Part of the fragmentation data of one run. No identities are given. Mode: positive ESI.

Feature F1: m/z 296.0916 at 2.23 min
147.0631 (60)
185.0869 (100)
200.0667 (74)
216.9122 (60)
226.0524 (70)
250.9426 (98)
253.0866 (67)
268.0598 (100)
271.0325 (70)
272.9198 (63)

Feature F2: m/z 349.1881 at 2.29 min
99.9874 (11)
117.0595 (12)
149.9665 (5)
151.0988 (14)
286.9477 (6)
304.6722 (12)
316.8788 (10)
328.8744 (6)
349.1857 (100)

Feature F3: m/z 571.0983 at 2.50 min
279.0928 (10)
293.0129 (18)
294.0213 (3)
301.0732 (100)
302.0767 (14)
303.0734 (7)

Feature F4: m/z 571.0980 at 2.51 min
279.0942 (5)
293.0154 (19)
301.0736 (100)
302.0774 (16)
303.0703 (4)

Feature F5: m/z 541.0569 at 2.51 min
156.0117 (52)
157.0149 (3)
271.0320 (100)
272.0350 (13)
273.0285 (7)

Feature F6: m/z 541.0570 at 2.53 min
156.0114 (43)
157.0153 (4)
271.0326 (100)
272.0347 (13)
273.0295 (7)

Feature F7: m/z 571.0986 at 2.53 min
293.0149 (22)
301.0732 (100)
302.0772 (16)
303.0744 (5)

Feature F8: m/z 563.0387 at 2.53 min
156.0119 (14)
271.0303 (19)
279.0927 (9)
290.0152 (6)
293.0144 (100)
294.0182 (13)
295.0149 (9)
311.0238 (7)
345.0058 (13)
363.0090 (10)

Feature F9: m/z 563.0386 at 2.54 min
271.0338 (10)
272.0296 (4)
279.0915 (4)
293.0138 (100)
294.0158 (10)
295.0104 (5)
311.0219 (4)
363.0126 (7)

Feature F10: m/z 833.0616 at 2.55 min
271.0318 (5)
293.0143 (100)
294.0156 (10)
295.0144 (6)
311.0274 (8)
563.0384 (19)
564.0473 (11)
565.0356 (8)

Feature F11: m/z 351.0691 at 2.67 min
101.0572 (5)
172.0860 (5)
173.0942 (52)
174.0986 (14)
227.2038 (5)
295.0211 (6)
335.0250 (6)
348.6565 (6)
349.1866 (10)
351.0668 (100)

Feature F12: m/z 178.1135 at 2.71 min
91.0545 (78)
119.0482 (100)
128.9500 (37)
155.9753 (92)
158.9572 (45)
172.9471 (71)
175.9792 (73)

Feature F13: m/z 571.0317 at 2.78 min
156.0116 (56)
157.0142 (5)
285.0207 (100)
286.0231 (15)
287.0181 (31)
288.0214 (4)

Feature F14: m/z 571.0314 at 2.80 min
156.0115 (54)
157.0143 (4)
285.0209 (100)
286.0231 (11)
287.0176 (34)
288.0217 (4)

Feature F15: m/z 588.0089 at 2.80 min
156.0113 (21)
285.0220 (27)
287.0198 (11)
307.0023 (100)
308.0064 (9)
322.9680 (5)
340.9791 (5)
358.9912 (12)
377.0016 (12)
446.9980 (5)

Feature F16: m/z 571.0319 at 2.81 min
156.0116 (57)
157.0160 (4)
285.0208 (100)
286.0232 (16)
287.0178 (43)
288.0208 (4)

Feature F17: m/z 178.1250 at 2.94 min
95.0900 (5)
119.0486 (13)
151.1090 (5)
153.9504 (5)
167.0211 (4)
178.1236 (100)

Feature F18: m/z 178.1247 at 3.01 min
119.0483 (14)
131.0022 (4)
136.9252 (6)
149.0098 (4)
150.0110 (3)
155.9717 (4)
162.0099 (4)
178.1238 (100)

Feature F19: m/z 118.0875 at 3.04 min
76.9273 (4)
90.9027 (4)
118.0868 (100)

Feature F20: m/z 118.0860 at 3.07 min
90.6678 (7)
118.0853 (100)

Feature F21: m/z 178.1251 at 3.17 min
91.0560 (5)
117.9330 (4)
118.0489 (4)
119.0469 (14)
154.9372 (3)
175.0051 (5)
178.1214 (100)

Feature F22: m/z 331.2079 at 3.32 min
180.0361 (9)
287.0465 (8)
289.8846 (10)
296.8825 (8)
298.0983 (8)
303.8621 (6)
315.1829 (7)
323.8880 (8)
329.1960 (31)
331.2099 (100)

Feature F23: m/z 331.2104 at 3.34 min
171.1140 (3)
245.0692 (4)
256.0882 (3)
264.9736 (3)
270.9316 (4)
283.0620 (4)
296.2727 (4)
313.1275 (5)
329.1974 (15)
331.2097 (100)

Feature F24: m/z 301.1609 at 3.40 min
133.0873 (9)
169.9551 (7)
191.0204 (7)
213.9518 (7)
216.9318 (7)
217.9636 (13)
225.1142 (7)
232.1086 (7)
285.1502 (8)
301.1651 (100)

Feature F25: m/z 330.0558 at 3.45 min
92.0469 (6)
108.0433 (8)
156.0094 (20)
156.0783 (20)
230.0504 (8)
248.0654 (5)
305.0568 (5)
311.0811 (20)
312.0849 (6)
330.0562 (100)

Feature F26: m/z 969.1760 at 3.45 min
311.0835 (16)
333.0580 (8)
349.0312 (7)
355.0454 (25)
367.0397 (14)
370.0282 (7)
385.0497 (58)
659.1017 (100)
660.1055 (29)
661.0978 (18)

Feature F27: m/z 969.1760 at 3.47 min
311.0826 (20)
333.0638 (14)
349.0336 (7)
355.0452 (25)
367.0392 (18)
385.0478 (36)
386.0563 (9)
659.1010 (100)
660.1052 (24)
661.0976 (11)

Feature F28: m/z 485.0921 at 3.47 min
156.0076 (10)
156.0740 (13)
245.1093 (7)
311.0826 (100)
312.0839 (8)
330.0513 (9)
367.0475 (10)
369.0122 (9)
385.0485 (62)
386.0603 (6)

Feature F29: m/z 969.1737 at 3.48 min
311.0887 (10)
333.0596 (20)
334.0669 (11)
355.0460 (99)
367.0331 (11)
370.0294 (13)
385.0496 (71)
659.1047 (100)
660.1041 (48)
661.1068 (29)

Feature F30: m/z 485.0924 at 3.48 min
245.0999 (14)
311.0775 (100)
312.0844 (27)
313.0819 (23)
351.0103 (12)
354.0207 (18)
367.0361 (17)
370.0285 (14)
385.0507 (83)
386.0462 (12)

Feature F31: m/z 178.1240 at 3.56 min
119.0485 (42)
120.0546 (8)
131.0553 (10)
136.9295 (10)
145.0673 (6)
158.9252 (11)
161.0901 (6)
178.1216 (100)

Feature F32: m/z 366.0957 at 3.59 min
151.0811 (9)
170.9325 (9)
179.9824 (9)
189.0476 (8)
239.0193 (9)
311.1239 (9)
318.9236 (9)
323.2516 (9)
359.2427 (9)
366.0954 (100)

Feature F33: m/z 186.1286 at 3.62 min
75.0211 (7)
93.0360 (5)
145.1042 (14)
153.0903 (5)
163.0302 (8)
163.1143 (100)
163.9449 (9)
164.1181 (21)
179.9829 (6)
181.1287 (18)

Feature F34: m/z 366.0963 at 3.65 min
171.1456 (10)
175.1148 (16)
193.1429 (16)
201.9675 (10)
250.0316 (9)
308.7834 (13)
321.0211 (11)
337.8585 (8)
359.2224 (14)
366.0971 (100)

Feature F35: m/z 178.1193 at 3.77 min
116.0676 (7)
119.0489 (17)
121.0643 (5)
121.1013 (11)
125.9583 (8)
148.0255 (8)
153.9653 (10)
172.9519 (12)
178.1219 (100)

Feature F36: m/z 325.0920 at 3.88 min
142.0609 (15)
156.0117 (19)
156.0646 (12)
165.0820 (11)
170.0927 (14)
256.8230 (11)
297.0628 (14)
306.1739 (11)
323.1844 (11)
325.0951 (100)

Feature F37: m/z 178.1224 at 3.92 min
91.0529 (9)
92.0545 (6)
103.0425 (6)
117.0687 (7)
119.0481 (33)
120.0519 (11)
134.8800 (14)
167.0204 (6)
172.9568 (8)
178.1238 (100)

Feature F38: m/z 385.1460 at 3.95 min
89.0582 (10)
198.1026 (39)
200.1150 (20)
203.1358 (12)
204.0464 (21)
214.0987 (29)
215.1001 (17)
319.1740 (11)
383.1586 (12)
385.1487 (100)

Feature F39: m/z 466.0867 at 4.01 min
156.0155 (13)
156.0762 (20)
168.9439 (7)
267.0942 (8)
301.9070 (7)
310.0766 (25)
344.0262 (7)
422.7228 (9)
442.9264 (7)
466.0797 (100)

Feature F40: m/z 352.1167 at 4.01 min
143.0314 (8)
154.0186 (6)
195.1201 (6)
220.9160 (7)
232.9033 (5)
270.0452 (5)
315.9825 (6)
332.1058 (8)
334.1026 (12)
352.1115 (100)

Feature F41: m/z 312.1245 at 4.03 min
108.0453 (10)
156.0800 (6)
212.0741 (13)
212.1090 (10)
225.0773 (7)
239.0412 (7)
240.0991 (7)
241.1062 (10)
284.0907 (15)
312.1253 (100)

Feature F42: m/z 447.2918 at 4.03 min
155.0661 (7)
174.0966 (8)
224.9684 (7)
337.8972 (8)
366.9961 (10)
367.6550 (11)
368.1008 (9)
424.9849 (7)
445.2705 (7)
447.2964 (100)

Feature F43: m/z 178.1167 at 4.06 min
79.0552 (58)
92.0543 (19)
119.0497 (100)
120.0528 (25)
154.9376 (27)
159.9745 (20)
167.0197 (29)
172.9512 (33)

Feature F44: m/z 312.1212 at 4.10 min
97.9904 (10)
156.0780 (18)
184.0724 (9)
202.0731 (9)
238.0826 (23)
240.1027 (11)
273.1653 (12)
284.0927 (38)
286.1107 (10)
312.1259 (100)

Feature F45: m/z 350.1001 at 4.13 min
95.0847 (8)
99.0400 (7)
110.9494 (11)
196.9607 (10)
199.0211 (15)
199.1739 (9)
254.9187 (6)
265.1773 (13)
313.9424 (11)
350.1020 (100)

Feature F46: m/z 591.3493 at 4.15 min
218.1055 (5)
219.1110 (3)
233.1264 (11)
278.1900 (100)
279.1945 (21)
280.2042 (5)

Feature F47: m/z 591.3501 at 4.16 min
117.0692 (5)
179.0864 (4)
191.0868 (8)
203.0860 (3)
218.1057 (4)
233.1321 (14)
234.1416 (5)
278.1894 (100)
279.1937 (21)
280.1970 (4)

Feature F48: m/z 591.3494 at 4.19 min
191.0866 (3)
233.1328 (13)
278.1912 (100)
279.1948 (25)

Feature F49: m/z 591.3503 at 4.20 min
218.1092 (5)
233.1316 (10)
278.1895 (100)
279.1955 (28)
280.1942 (3)

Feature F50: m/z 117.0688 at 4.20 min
110.9575 (7)
115.0542 (16)
117.0691 (100)

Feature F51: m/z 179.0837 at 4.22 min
95.0291 (11)
116.0032 (14)
119.0504 (9)
132.0672 (14)
155.9633 (10)
179.0850 (100)

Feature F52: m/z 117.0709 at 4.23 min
92.9428 (8)
117.0686 (100)

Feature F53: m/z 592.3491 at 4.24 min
191.0859 (6)
233.1308 (16)
278.1895 (100)
279.1939 (25)

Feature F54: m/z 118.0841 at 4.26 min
87.0023 (5)
115.0544 (10)
116.0605 (5)
118.0864 (100)

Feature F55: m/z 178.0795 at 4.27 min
79.0554 (10)
119.0480 (17)
153.9319 (8)
164.8394 (7)
165.9943 (7)
166.0829 (7)
171.2079 (12)
171.9355 (11)
178.0785 (100)

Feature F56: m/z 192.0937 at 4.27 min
110.0080 (16)
156.1141 (25)
164.0561 (14)
167.9741 (40)
189.0700 (90)
190.0757 (31)
192.0920 (100)

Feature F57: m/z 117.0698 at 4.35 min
115.0540 (21)
117.0702 (100)

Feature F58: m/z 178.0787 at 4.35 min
91.0538 (6)
119.0521 (9)
120.0498 (8)
128.0612 (8)
131.0038 (5)
135.9459 (7)
160.0570 (6)
175.0777 (7)
176.0603 (5)
178.0771 (100)

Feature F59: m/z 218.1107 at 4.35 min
80.9474 (9)
166.9459 (7)
190.9633 (6)
196.9239 (10)
202.0795 (34)
203.0846 (15)
204.0887 (6)
213.0747 (7)
213.9713 (7)
218.1089 (100)

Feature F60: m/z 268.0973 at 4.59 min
184.1135 (24)
185.1099 (7)
191.1389 (6)
212.1081 (21)
213.0013 (9)
221.9110 (8)
242.9517 (8)
249.0093 (11)
249.0889 (7)
268.0985 (100)

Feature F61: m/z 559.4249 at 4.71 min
117.0900 (49)
175.1308 (100)
233.1546 (36)
291.2372 (69)
292.2184 (39)
413.9726 (37)
465.1417 (33)
476.5276 (36)
541.3874 (59)
542.4089 (59)

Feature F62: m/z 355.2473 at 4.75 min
115.0731 (10)
121.0658 (13)
248.9415 (10)
267.2680 (8)
289.9081 (9)
307.9674 (7)
309.1895 (11)
324.0075 (7)
331.2942 (11)
355.2477 (100)

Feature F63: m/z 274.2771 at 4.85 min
88.0740 (94)
89.0545 (75)
107.0684 (91)
125.0928 (66)
137.0581 (100)
186.9853 (62)
230.1105 (69)
237.0625 (59)
256.2727 (88)

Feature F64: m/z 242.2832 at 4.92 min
95.0849 (8)
112.0410 (6)
181.1569 (8)
219.1334 (10)
223.1664 (6)
229.2841 (11)
238.9912 (10)
242.2865 (100)

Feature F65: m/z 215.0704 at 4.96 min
131.9648 (37)
135.0928 (33)
184.1124 (58)
190.0459 (57)
195.0612 (36)
200.0374 (37)
204.0603 (55)
206.0679 (75)
212.1064 (66)
215.0696 (100)

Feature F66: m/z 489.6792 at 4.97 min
212.1080 (9)
268.0972 (41)
269.1012 (8)
298.0762 (10)
316.0863 (16)
328.1031 (21)
333.1139 (18)
334.0971 (13)
342.1185 (54)
489.6795 (100)

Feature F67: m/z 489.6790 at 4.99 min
268.0974 (44)
269.1007 (7)
298.0759 (9)
314.0867 (7)
316.0858 (13)
328.1032 (18)
333.1137 (18)
334.0969 (14)
342.1181 (52)
489.6792 (100)

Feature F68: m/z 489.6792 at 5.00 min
268.0977 (48)
269.1010 (8)
298.0760 (11)
314.0868 (8)
316.0868 (16)
328.1030 (21)
333.1138 (20)
334.0970 (16)
342.1187 (54)
489.6799 (100)

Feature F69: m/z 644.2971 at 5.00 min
268.0974 (100)
269.1008 (18)
314.1390 (46)
328.1029 (10)
333.1142 (12)
336.1213 (85)
342.1183 (35)
489.6795 (65)
490.1813 (32)
490.6830 (9)

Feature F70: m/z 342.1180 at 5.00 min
184.1109 (18)
212.1086 (18)
268.0959 (100)
269.1020 (23)
286.1073 (8)
327.0866 (9)
328.1038 (10)
333.1116 (10)
334.0980 (8)
342.1143 (37)

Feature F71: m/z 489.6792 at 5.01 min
212.1067 (7)
268.0972 (43)
269.1004 (9)
298.0752 (7)
316.0867 (14)
328.1029 (19)
333.1150 (21)
334.0984 (15)
342.1187 (59)
489.6799 (100)

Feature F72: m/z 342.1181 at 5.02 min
184.1123 (27)
185.1143 (6)
212.1067 (19)
268.0982 (100)
316.0879 (12)
327.0904 (6)
328.1007 (13)
333.1129 (13)
334.0990 (14)
342.1164 (38)

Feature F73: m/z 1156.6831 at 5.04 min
184.1704 (29)
212.1705 (38)
425.2381 (30)
443.2462 (43)
488.2704 (34)
538.3216 (52)
556.3337 (36)
601.3571 (36)
669.4241 (42)
1156.6869 (100)

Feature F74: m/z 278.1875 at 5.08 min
91.0513 (9)
98.9758 (9)
146.0287 (10)
178.0782 (13)
191.0817 (24)
205.0995 (11)
216.0966 (8)
218.1036 (7)
233.1326 (20)
278.1903 (100)

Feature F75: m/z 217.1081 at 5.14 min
133.9263 (5)
151.9325 (6)
174.9547 (10)
180.1386 (6)
186.9539 (6)
194.9568 (7)
195.0292 (6)
212.1037 (6)
215.0719 (9)
217.1052 (100)

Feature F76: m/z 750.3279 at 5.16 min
217.0295 (6)
268.0991 (6)
294.0026 (9)
336.1220 (100)
337.1169 (15)
437.1953 (29)
439.1703 (6)
523.0333 (7)
547.0664 (6)
588.1837 (6)

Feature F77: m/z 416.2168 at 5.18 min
119.0852 (100)
120.0878 (12)
135.0793 (15)
136.0806 (4)
416.2175 (4)

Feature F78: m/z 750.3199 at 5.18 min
308.1011 (6)
310.0749 (6)
336.1242 (100)
337.1213 (22)
338.1286 (6)
358.9926 (8)
379.2543 (6)
404.8002 (7)
437.1959 (20)
438.1905 (10)

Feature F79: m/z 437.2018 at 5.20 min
123.1173 (81)
133.0950 (69)
179.9714 (100)
204.8827 (75)
212.8800 (78)
325.0194 (100)
351.1229 (75)
391.0104 (75)
417.2254 (87)
419.2687 (72)

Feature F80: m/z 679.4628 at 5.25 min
85.9100 (2)
138.9710 (2)
212.0330 (2)
271.1644 (2)
352.9643 (2)
406.3728 (2)
454.0023 (2)
544.9293 (2)
619.6927 (3)
679.4579 (100)

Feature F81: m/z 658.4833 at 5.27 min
117.0908 (100)
173.1229 (8)
174.1177 (7)
175.1326 (60)
176.1324 (8)
233.1718 (53)
242.2881 (7)
291.1764 (7)
291.2125 (19)
349.2524 (10)

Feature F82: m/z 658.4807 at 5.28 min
117.0902 (100)
118.0960 (17)
175.1351 (54)
176.1363 (9)
201.0226 (7)
233.1744 (34)
291.2169 (16)
292.2177 (13)
349.2557 (14)
425.3111 (8)

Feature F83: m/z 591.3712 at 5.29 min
201.0124 (3)
246.9933 (3)
270.8917 (3)
291.0407 (3)
387.0933 (3)
449.1317 (3)
502.0301 (4)
526.9360 (4)
545.3596 (6)
591.3690 (100)

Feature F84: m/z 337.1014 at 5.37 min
135.0811 (75)
157.1186 (100)
181.1078 (71)
192.1076 (75)
272.0090 (86)
294.8887 (68)

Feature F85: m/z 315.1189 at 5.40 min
81.0669 (7)
149.0607 (29)
184.1185 (15)
212.1057 (26)
230.2468 (6)
268.0984 (100)
269.0957 (17)
286.1074 (12)
313.1357 (7)
313.2050 (14)

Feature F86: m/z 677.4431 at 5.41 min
115.0711 (8)
117.0933 (9)
222.0826 (8)
242.2847 (8)
287.2307 (9)
410.1226 (7)
630.0312 (10)
633.0738 (7)
675.4866 (11)
677.4467 (100)

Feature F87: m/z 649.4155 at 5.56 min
117.0895 (12)
229.0479 (8)
255.1574 (7)
268.9872 (8)
390.0916 (9)
449.4758 (10)
532.9097 (8)
603.4088 (11)
646.4858 (10)
649.4185 (100)

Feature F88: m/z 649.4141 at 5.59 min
289.0263 (4)
329.1889 (3)
381.2498 (3)
383.8174 (4)
545.3715 (4)
567.0231 (3)
603.4028 (6)
619.0764 (5)
646.0050 (3)
649.4120 (100)

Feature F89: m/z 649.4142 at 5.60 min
205.1394 (4)
231.0585 (4)
281.1432 (4)
336.1285 (5)
413.9215 (4)
545.3759 (4)
546.3718 (5)
603.4072 (15)
646.4716 (4)
649.4138 (100)

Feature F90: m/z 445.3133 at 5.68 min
84.0802 (9)
130.1629 (9)
161.1318 (5)
243.0123 (7)
281.1275 (6)
282.1176 (6)
349.1455 (6)
443.3000 (7)
445.3111 (100)

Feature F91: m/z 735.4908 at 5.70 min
201.0464 (5)
226.9746 (5)
330.0709 (4)
380.1879 (4)
412.9919 (5)
585.0390 (4)
588.9185 (5)
674.8814 (5)
710.9558 (7)
735.4925 (100)

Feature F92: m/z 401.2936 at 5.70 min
157.9641 (6)
202.1125 (8)
212.2416 (7)
243.1256 (5)
247.1189 (7)
329.2933 (12)
356.9976 (17)
366.9999 (8)
399.2753 (11)
401.2883 (100)

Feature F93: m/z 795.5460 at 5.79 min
180.9055 (1)
245.0379 (1)
287.0615 (1)
291.2185 (1)
415.2138 (1)
550.6915 (1)
779.1624 (1)
791.5903 (3)
792.5927 (4)
795.5464 (100)

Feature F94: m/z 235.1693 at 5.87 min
81.8735 (6)
135.1113 (5)
179.1047 (9)
180.1053 (6)
198.0945 (11)
212.9671 (8)
219.1311 (8)
235.1711 (100)

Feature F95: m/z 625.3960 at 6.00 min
245.9379 (5)
247.9312 (4)
269.9389 (4)
331.9524 (4)
413.9794 (4)
475.9919 (5)
477.9900 (4)
540.0048 (12)
622.0285 (100)
623.0316 (30)

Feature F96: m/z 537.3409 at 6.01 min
156.0789 (11)
189.9845 (5)
213.1139 (6)
325.1635 (5)
388.2578 (5)
466.0475 (6)
492.0229 (7)
496.9966 (8)
513.0134 (5)
537.3379 (100)

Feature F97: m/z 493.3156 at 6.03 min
127.0752 (5)
157.1250 (7)
159.0043 (6)
171.0617 (6)
243.1193 (6)
265.0193 (7)
291.1907 (8)
439.1373 (8)
465.2509 (5)
493.3147 (100)

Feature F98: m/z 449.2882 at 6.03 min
81.0304 (5)
101.0623 (11)
111.9802 (6)
117.9012 (5)
124.0335 (10)
187.0394 (8)
265.1209 (6)
401.2220 (4)
447.3080 (14)
449.2872 (100)

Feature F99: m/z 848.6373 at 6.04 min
79.0564 (27)
87.0436 (28)
131.0865 (23)
309.8446 (24)
401.0300 (23)
684.7385 (27)
688.9692 (23)
771.1398 (23)
779.9340 (28)
848.6324 (100)

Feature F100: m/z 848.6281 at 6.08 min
137.0915 (26)
198.1412 (22)
338.2317 (30)
421.2327 (22)
425.0393 (34)
580.7565 (22)
620.4462 (24)
732.9846 (24)
834.9685 (22)
848.6290 (100)

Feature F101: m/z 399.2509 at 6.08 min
101.0960 (44)
117.0627 (10)
169.0313 (11)
183.9554 (11)
184.0349 (11)
199.0711 (72)
299.1632 (100)
325.9641 (12)
379.3198 (10)
399.2553 (76)

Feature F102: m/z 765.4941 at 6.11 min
173.9969 (10)
187.1006 (8)
531.0500 (11)
543.3158 (17)
587.2680 (9)
696.3872 (10)
709.1416 (8)
733.8821 (8)
763.4474 (8)
765.4980 (100)

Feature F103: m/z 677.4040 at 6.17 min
181.1221 (5)
241.0067 (7)
299.1488 (6)
612.9744 (6)
631.4025 (9)
633.4145 (5)
643.2014 (8)
673.4659 (5)
674.4571 (11)
677.4116 (100)

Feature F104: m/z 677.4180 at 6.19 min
87.0432 (7)
154.9265 (6)
226.1137 (9)
473.2809 (6)
631.4034 (13)
632.4026 (14)
657.1548 (7)
669.4951 (6)
674.4765 (6)
677.4098 (100)

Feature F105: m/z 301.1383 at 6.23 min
109.1015 (5)
186.9871 (5)
223.1803 (5)
257.0739 (6)
281.1840 (11)
283.1784 (10)
290.9258 (8)
296.7562 (9)
299.1513 (6)
301.1427 (100)

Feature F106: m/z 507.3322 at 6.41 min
107.0208 (5)
173.1623 (6)
267.1778 (8)
403.8103 (6)
447.2981 (5)
491.3794 (5)
493.0765 (5)
504.2900 (5)
505.2596 (6)
507.3336 (100)

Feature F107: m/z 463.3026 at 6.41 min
156.0750 (9)
293.0453 (10)
309.9158 (9)
371.2024 (11)
404.2793 (9)
410.4048 (13)
442.3241 (9)
443.3277 (14)
461.2536 (13)
463.3069 (100)

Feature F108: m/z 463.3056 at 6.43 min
203.0988 (7)
210.0128 (9)
260.9226 (9)
282.1392 (6)
291.0999 (8)
336.2634 (6)
384.0930 (6)
433.2956 (8)
463.3025 (100)

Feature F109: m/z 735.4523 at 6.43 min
118.0904 (5)
183.0704 (6)
309.1371 (6)
356.2447 (5)
435.1725 (6)
443.1790 (5)
689.4557 (8)
690.4474 (9)
731.4982 (5)
735.4461 (100)

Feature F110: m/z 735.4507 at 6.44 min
117.0912 (6)
309.0074 (4)
400.2393 (4)
577.9729 (4)
625.3004 (4)
689.4311 (9)
689.4652 (7)
714.9546 (6)
733.4150 (4)
735.4478 (100)

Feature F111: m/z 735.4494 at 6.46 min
249.9013 (10)
258.9181 (8)
339.1917 (7)
345.2590 (9)
456.8094 (10)
498.2261 (6)
591.3657 (7)
689.4377 (27)
713.9658 (8)
735.4537 (100)

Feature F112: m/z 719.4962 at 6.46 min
87.0401 (14)
260.1525 (8)
346.0274 (9)
391.2630 (7)
414.9991 (9)
677.4417 (26)
698.4097 (7)
715.5394 (9)
716.5444 (9)
719.4875 (100)

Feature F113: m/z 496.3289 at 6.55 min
117.0898 (7)
158.9649 (7)
161.1341 (9)
186.1246 (10)
191.1144 (8)
284.9394 (8)
382.1593 (8)
395.2267 (9)
441.2160 (8)
496.3309 (100)

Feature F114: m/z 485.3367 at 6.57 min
81.0279 (100)
117.0916 (80)
175.1130 (96)
175.1324 (100)
176.1364 (71)
186.1264 (73)
234.1642 (71)
291.2159 (84)
430.3225 (71)
465.3745 (69)

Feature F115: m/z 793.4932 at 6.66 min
87.0435 (6)
321.2016 (6)
383.9046 (7)
589.2286 (6)
631.4041 (6)
719.3471 (5)
747.5004 (9)
789.5097 (5)
790.1152 (4)
793.4979 (100)

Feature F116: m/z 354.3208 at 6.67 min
77.0063 (32)
183.1211 (21)
313.2953 (12)
331.3016 (100)
332.3070 (48)
333.2887 (26)
349.2995 (24)
354.3214 (27)

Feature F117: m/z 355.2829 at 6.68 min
117.0742 (5)
135.0852 (5)
147.0796 (7)
165.0938 (4)
230.1393 (4)
313.2916 (5)
331.3058 (7)
332.3096 (11)
353.2739 (7)
355.2805 (100)

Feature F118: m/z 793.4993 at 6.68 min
190.9611 (6)
204.9756 (7)
234.1609 (6)
290.9958 (8)
690.4449 (9)
747.4744 (11)
748.5081 (7)
789.5392 (11)
791.5037 (6)
793.4902 (100)

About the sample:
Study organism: Homo sapiens
Mass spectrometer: maXis
Study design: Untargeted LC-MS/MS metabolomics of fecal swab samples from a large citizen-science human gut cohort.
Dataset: AmericanGut3K dataset
